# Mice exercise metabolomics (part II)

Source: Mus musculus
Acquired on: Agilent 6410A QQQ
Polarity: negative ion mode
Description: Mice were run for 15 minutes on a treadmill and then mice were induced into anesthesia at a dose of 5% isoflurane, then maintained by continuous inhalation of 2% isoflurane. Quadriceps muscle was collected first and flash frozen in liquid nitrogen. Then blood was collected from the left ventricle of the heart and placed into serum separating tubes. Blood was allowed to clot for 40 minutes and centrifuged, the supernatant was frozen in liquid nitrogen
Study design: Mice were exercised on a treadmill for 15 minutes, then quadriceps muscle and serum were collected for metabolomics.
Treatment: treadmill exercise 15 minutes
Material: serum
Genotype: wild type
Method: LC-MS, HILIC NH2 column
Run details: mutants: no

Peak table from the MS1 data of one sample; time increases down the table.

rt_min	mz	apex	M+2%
1.97	803.578	1.9e3	-
1.97	874.653	1.9e3	-
1.97	742.537	1.8e3	-
1.97	574.483	1.8e3	-
1.97	749.518	1.7e3	-
1.97	631.497	1.7e3	-
1.97	671.483	1.7e3	-
1.97	253.218	1.6e3	-
1.97	171.136	1.6e3	-
1.97	777.553	1.6e3	-
1.97	649.502	1.5e3	-
1.97	404.304	1.3e3	-
1.97	715.566	1.3e3	-
1.97	616.512	1.2e3	-
1.97	912.573	1.0e3	-
1.97	813.660	1.0e3	-
1.97	642.556	9.5e2	-
1.97	718.539	9.1e2	-
1.97	571.492	8.9e2	-
1.97	613.514	8.7e2	-
1.97	328.236	8.6e2	-
1.98	681.574	4.1e3	-
1.98	704.571	4.0e3	-
1.98	873.692	3.0e3	-
1.98	623.545	3.0e3	-
1.98	723.516	2.8e3	-
1.98	729.564	2.5e3	34
1.98	364.358	2.4e3	-
1.98	676.503	2.3e3	-
1.98	810.679	2.2e3	-
1.98	529.462	2.1e3	-
1.98	657.550	1.6e3	-
1.98	329.247	1.6e3	-
1.98	711.544	1.6e3	71
1.98	775.573	1.6e3	-
1.98	719.476	1.5e3	-
1.98	745.509	1.5e3	-
1.98	813.539	1.5e3	-
1.98	644.505	1.4e3	-
1.98	285.223	1.2e3	-
1.98	303.232	1.2e3	-
1.98	810.543	1.1e3	-
1.98	445.361	1.1e3	-
1.98	908.606	1.1e3	-
1.98	963.742	9.7e2	91
1.98	695.481	9.6e2	-
1.98	672.584	9.3e2	-
1.98	753.512	9.3e2	-
1.98	158.126	9.2e2	-
1.98	588.493	8.9e2	-
1.98	859.665	8.8e2	-
1.98	716.547	8.7e2	-
2.00	596.527	3.8e3	-
2.00	656.565	3.8e3	-
2.00	856.575	3.5e3	38
2.00	798.640	3.2e3	-
2.00	812.538	3.1e3	-
2.00	832.592	2.7e3	-
2.00	562.520	2.7e3	-
2.00	415.306	2.2e3	-
2.00	648.629	2.2e3	-
2.00	673.492	2.1e3	-
2.00	697.498	2.1e3	-
2.00	758.570	2.1e3	-
2.00	614.526	1.9e3	-
2.00	808.660	1.8e3	-
2.00	586.497	1.6e3	-
2.00	227.201	1.6e3	-
2.00	811.671	1.5e3	-
2.00	719.467	1.4e3	-
2.00	644.590	1.3e3	-
2.00	692.620	1.2e3	-
2.00	671.583	1.2e3	-
2.00	759.561	1.2e3	-
2.00	752.490	1.1e3	-
2.00	351.310	1.0e3	-
2.00	634.614	1.0e3	-
2.00	647.479	9.8e2	-
2.00	645.492	9.7e2	-
2.00	937.725	9.5e2	-
2.00	755.567	9.4e2	-
2.00	637.509	8.7e2	-
2.00	595.537	8.3e2	-
2.02	327.233	3.7e3	-
2.02	279.233	3.3e3	-
2.02	352.322	3.3e3	-
2.02	834.573	3.1e3	-
2.02	751.464	2.7e3	-
2.02	473.221	2.4e3	-
2.02	694.633	2.3e3	-
2.02	536.505	2.0e3	-
2.02	638.575	2.0e3	-
2.02	446.193	1.9e3	-
2.02	573.485	1.9e3	-
2.02	686.591	1.6e3	-
2.02	812.664	1.5e3	-
2.02	620.596	1.5e3	-
2.02	639.539	1.4e3	-
2.02	658.572	1.1e3	-
2.02	756.559	1.1e3	-
2.02	578.552	1.0e3	-
2.02	618.530	1.0e3	-
2.02	263.118	9.9e2	-
2.02	605.490	9.7e2	-
2.02	462.291	9.7e2	-
2.02	416.294	9.4e2	-
2.02	388.815	9.4e2	-
2.02	463.304	9.0e2	-
2.02	550.523	9.0e2	-
2.02	732.527	8.9e2	-
2.02	695.469	8.4e2	-
2.03	366.335	4.0e3	-
2.03	308.296	3.5e3	-
2.03	808.571	1.9e3	-
2.03	670.588	1.8e3	-
2.03	709.650	1.8e3	-
2.03	258.076	9.5e2	-
2.05	334.311	3.4e3	-
2.12	898.492	1.4e3	-
2.12	123.013	1.1e3	-
2.13	239.062	1.6e3	-
2.13	165.076	1.3e3	-
2.13	285.107	9.3e2	-
2.13	243.177	8.3e2	-
2.15	762.510	1.0e3	-
2.15	287.161	8.4e2	-
2.20	195.811	1.7e3	-
2.23	241.216	8.6e2	-
2.25	223.030	1.3e3	-
2.25	313.081	1.1e3	-
2.27	388.814	9.3e2	-
2.27	163.063	9.2e2	-
2.28	205.108	9.3e2	-
2.30	239.061	2.0e3	-
2.30	199.171	9.3e2	-
2.32	115.077	2.1e3	-
2.33	241.085	1.2e3	-
2.33	144.056	1.0e3	-
2.37	171.139	2.2e3	-
2.37	211.134	1.7e3	-
2.37	388.820	1.3e3	-
2.37	705.996	9.0e2	-
2.38	352.855	1.0e3	-
2.40	421.145	1.3e3	-
2.40	806.987	9.7e2	-
2.40	386.822	8.8e2	-
2.40	136.893	8.6e2	-
2.40	390.819	8.4e2	-
2.42	966.999	3.7e3	-
2.42	982.994	2.7e3	-
2.42	855.978	1.5e3	-
2.42	1033.987	1.4e3	-
2.42	1031.979	8.5e2	-
2.43	134.895	1.2e3	-
2.43	199.167	1.1e3	-
2.43	124.007	9.1e2	-
2.43	410.322	9.1e2	-
2.45	143.108	2.6e3	-
2.45	129.092	1.8e3	-
2.45	409.308	1.4e3	-
2.47	487.377	2.3e3	-
2.47	236.179	1.5e3	-
2.47	482.326	1.3e3	-
2.47	231.045	9.3e2	-
2.48	684.600	1.1e3	-
2.48	315.227	1.0e3	-
2.48	675.483	1.0e3	-
2.48	727.993	9.3e2	-
2.48	373.307	9.0e2	-
2.48	855.571	8.6e2	-
2.50	826.554	3.7e3	-
2.50	552.317	2.4e3	-
2.50	233.153	2.3e3	-
2.50	811.682	1.6e3	-
2.50	647.451	1.1e3	-
2.50	741.512	9.6e2	-
2.52	578.336	3.5e3	-
2.52	604.313	3.4e3	-
2.52	878.593	2.7e3	108
2.52	603.316	1.9e3	-
2.52	832.600	1.8e3	-
2.52	409.235	1.8e3	-
2.52	876.576	1.5e3	-
2.52	856.565	1.5e3	-
2.52	900.501	1.2e3	-
2.53	815.548	4.0e3	-
2.53	480.307	3.9e3	-
2.53	800.552	3.1e3	-
2.53	863.647	2.9e3	-
2.53	849.615	2.6e3	-
2.53	737.527	2.3e3	-
2.53	810.669	1.5e3	-
2.55	241.083	1.8e3	-
2.57	809.499	2.5e3	-
2.57	303.229	9.4e2	-
2.58	806.554	4.0e3	-
2.58	758.504	3.2e3	-
2.58	732.499	2.8e3	-
2.58	277.060	1.7e3	-
2.58	754.563	1.4e3	-
2.58	356.103	1.2e3	-
2.58	849.506	1.2e3	-
2.60	720.497	4.1e3	-
2.60	846.484	1.4e3	-
2.60	672.500	1.2e3	-
2.60	329.246	1.1e3	-
2.62	688.495	2.2e3	-
2.62	712.503	2.0e3	-
2.62	134.049	1.3e3	-
2.62	674.513	1.2e3	-
2.63	690.508	1.4e3	-
2.63	594.959	8.6e2	-
2.67	231.043	9.8e2	-
2.68	554.344	2.3e3	-
2.68	851.575	8.9e2	-
2.70	494.965	8.2e2	-
2.72	532.302	8.2e2	-
2.73	263.048	1.6e3	-
2.75	199.171	1.3e3	-
2.75	227.069	1.1e3	-
2.77	697.498	9.5e2	-
2.77	794.947	9.0e2	-
2.77	744.957	8.7e2	-
2.78	893.663	1.3e3	-
2.78	498.931	1.2e3	-
2.78	697.485	1.0e3	-
2.78	654.473	9.0e2	-
2.80	112.053	3.1e3	-
2.80	853.594	1.3e3	-
2.82	787.536	3.9e3	-
2.82	285.101	3.6e3	-
2.82	669.460	2.4e3	-
2.82	868.556	2.1e3	-
2.82	694.958	1.1e3	-
2.83	861.597	1.8e3	-
2.83	809.611	1.8e3	-
2.83	702.529	1.5e3	-
2.83	851.607	1.3e3	-
2.83	834.611	1.2e3	-
2.83	830.587	9.1e2	-
2.85	823.606	2.5e3	-
2.85	721.555	2.4e3	-
2.85	839.570	2.3e3	-
2.85	681.530	2.2e3	-
2.85	699.501	2.1e3	-
2.85	733.558	1.8e3	-
2.85	759.549	1.8e3	-
2.85	849.599	1.6e3	-
2.85	857.593	1.4e3	-
2.85	859.605	1.1e3	-
2.85	194.076	1.0e3	-
2.87	813.565	3.4e3	-
2.87	695.544	2.7e3	-
2.87	154.948	2.0e3	-
2.87	845.584	1.7e3	-
2.87	121.036	1.5e3	-
2.87	847.605	1.3e3	-
2.87	241.220	1.1e3	-
2.87	644.960	1.1e3	-
2.87	734.548	1.0e3	-
2.88	843.568	3.1e3	-
2.88	838.554	1.9e3	-
2.88	796.570	1.8e3	-
2.88	811.580	1.7e3	-
2.88	812.553	1.2e3	-
2.90	707.541	1.5e3	-
2.90	798.585	1.4e3	-
2.90	853.587	1.3e3	-
2.90	161.047	9.5e2	-
2.90	858.593	8.7e2	-
2.92	795.579	3.7e3	-
2.92	235.182	2.0e3	-
2.92	855.586	1.6e3	-
2.92	653.492	1.3e3	-
2.92	869.578	1.2e3	83
2.92	667.513	1.1e3	-
2.92	594.962	1.1e3	-
2.92	199.041	8.5e2	-
2.93	285.102	4.0e3	-
2.93	781.589	2.3e3	-
2.93	829.568	2.0e3	-
2.93	213.127	1.1e3	-
2.95	833.587	2.1e3	-
2.95	837.584	1.8e3	-
2.95	261.058	1.6e3	-
2.95	528.304	1.5e3	-
2.95	873.598	8.6e2	-
2.97	229.049	2.8e3	-
2.97	538.265	1.4e3	-
2.97	849.588	1.1e3	-
2.98	582.238	3.2e3	54
2.98	823.578	2.1e3	-
2.98	263.116	1.6e3	-
2.98	804.569	1.3e3	-
2.98	199.170	1.2e3	-
2.98	544.966	1.0e3	-
2.98	598.213	1.0e3	69
2.98	388.820	8.3e2	-
3.00	799.564	2.7e3	-
3.00	327.233	2.1e3	-
3.00	335.226	1.9e3	-
3.00	460.285	1.0e3	-
3.00	876.618	9.8e2	-
3.02	715.496	4.0e3	22
3.02	835.592	2.7e3	-
3.02	817.549	2.6e3	-
3.02	862.611	2.2e3	-
3.02	886.607	1.9e3	-
3.02	439.279	9.0e2	-
3.03	809.580	2.1e3	-
3.03	351.222	1.9e3	-
3.03	798.551	1.8e3	-
3.03	395.257	1.8e3	-
3.03	839.581	1.2e3	-
3.03	597.437	8.6e2	-
3.05	321.211	3.0e3	-
3.05	287.162	2.1e3	-
3.05	231.046	1.2e3	-
3.05	479.185	1.2e3	-
3.05	451.449	9.6e2	-
3.05	860.598	8.9e2	-
3.07	381.241	2.5e3	-
3.07	208.072	1.8e3	-
3.07	826.598	1.3e3	-
3.07	281.249	1.3e3	-
3.07	425.249	1.2e3	-
3.07	341.185	8.5e2	-
3.08	834.583	1.8e3	-
3.08	734.504	1.6e3	-
3.08	759.523	1.5e3	-
3.08	760.511	1.4e3	-
3.08	425.255	1.1e3	-
3.08	151.062	1.1e3	-
3.10	307.196	3.5e3	-
3.10	906.633	2.6e3	39
3.10	735.532	1.6e3	-
3.10	892.628	1.4e3	-
3.10	494.969	1.2e3	-
3.10	177.043	8.6e2	-
3.12	743.490	3.0e3	-
3.12	337.206	2.7e3	-
3.12	209.070	1.2e3	-
3.12	223.084	1.2e3	-
3.12	781.562	1.1e3	-
3.12	802.565	9.2e2	-
3.12	423.419	8.8e2	-
3.13	733.503	4.0e3	-
3.13	806.528	3.0e3	-
3.13	878.604	1.9e3	51
3.13	367.225	1.9e3	-
3.13	323.190	1.5e3	-
3.13	717.484	1.4e3	-
3.13	808.543	1.3e3	-
3.13	904.617	1.1e3	-
3.13	794.951	9.6e2	-
3.15	707.487	1.7e3	-
3.15	395.387	1.5e3	-
3.17	163.062	1.7e3	-
3.17	819.555	1.5e3	-
3.17	444.972	1.2e3	-
3.17	849.574	1.1e3	-
3.18	693.471	3.8e3	-
3.18	233.078	1.7e3	-
3.18	851.586	1.6e3	-
3.18	850.562	1.3e3	-
3.18	261.057	1.3e3	-
3.18	435.207	1.2e3	-
3.18	274.055	1.1e3	-
3.18	739.512	9.8e2	-
3.18	725.496	9.0e2	-
3.18	742.527	8.7e2	-
3.18	893.615	8.5e2	-
3.20	353.205	3.9e3	-
3.20	249.034	2.5e3	-
3.20	397.225	2.0e3	-
3.20	230.987	1.5e3	-
3.20	441.254	1.3e3	-
3.20	380.975	1.1e3	-
3.20	826.575	8.2e2	-
3.22	309.175	4.0e3	-
3.22	794.549	2.1e3	-
3.22	769.519	1.5e3	-
3.22	705.465	1.0e3	-
3.22	199.039	9.0e2	-
3.22	812.575	8.5e2	-
3.23	279.163	4.0e3	-
3.23	269.055	3.9e3	-
3.23	349.205	2.2e3	-
3.23	383.352	1.7e3	-
3.23	250.144	1.5e3	-
3.23	381.372	1.3e3	-
3.23	820.541	1.2e3	-
3.23	178.063	1.0e3	-
3.23	136.892	8.5e2	-
3.23	703.458	8.3e2	-
3.25	822.544	1.3e3	-
3.25	394.975	9.8e2	-
3.25	679.446	9.2e2	-
3.27	677.439	1.8e3	-
3.27	667.473	1.4e3	-
